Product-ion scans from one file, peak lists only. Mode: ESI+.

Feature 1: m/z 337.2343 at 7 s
1) (56.9656,4)
2) (65.0527,3)
3) (107.9304,3)
4) (108.9964,4)
5) (153.0529,7)
6) (165.0525,100)
7) (198.9678,4)
8) (206.9300,4)
9) (210.2659,3)
10) (213.9754,4)
11) (219.1724,23)
12) (319.1946,39)
13) (337.2346,57)

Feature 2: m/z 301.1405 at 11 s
1) (81.0704,9)
2) (102.0919,19)
3) (102.9705,7)
4) (109.1017,7)
5) (111.9034,7)
6) (112.9537,6)
7) (113.0601,6)
8) (123.1172,11)
9) (143.0036,7)
10) (152.0773,6)
11) (173.8751,7)
12) (193.1385,18)
13) (202.1076,9)
14) (205.0623,6)
15) (222.9407,6)
16) (240.2322,10)
17) (288.2949,6)
18) (301.1412,100)

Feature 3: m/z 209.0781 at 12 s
1) (57.0268,3)
2) (57.0707,7)
3) (57.9560,4)
4) (58.0288,3)
5) (61.0575,4)
6) (79.0550,4)
7) (84.9602,5)
8) (93.0705,6)
9) (95.0861,9)
10) (121.1013,7)
11) (126.1281,8)
12) (149.0600,8)
13) (149.0964,9)
14) (188.0213,4)
15) (209.0786,100)

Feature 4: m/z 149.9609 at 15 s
1) (55.9353,7)
2) (65.0394,5)
3) (72.9380,3)
4) (84.9604,100)
5) (90.9484,4)
6) (93.0707,3)
7) (102.9707,17)
8) (105.0704,4)
9) (105.9354,8)
10) (105.9635,26)
11) (107.0862,5)
12) (113.0195,4)
13) (120.9811,5)
14) (121.0287,15)
15) (122.0196,13)
16) (123.9460,11)
17) (127.0349,7)
18) (136.0353,8)

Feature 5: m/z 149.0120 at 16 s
1) (84.9603,100)
2) (93.0705,4)
3) (102.9707,20)
4) (105.9634,6)
5) (120.9813,6)
6) (121.0287,14)
7) (121.1015,4)

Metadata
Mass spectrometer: Q Exactive
Preparation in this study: Chemical standards in plate wells, analysed by LC-MS/MS on a Q Exactive.
Material: chemical standards (plate 2)
Run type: standard
Method: Q Exactive, re-run after instrument repair
Data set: MSMS-Chooser - GNPS00002 CORRECT
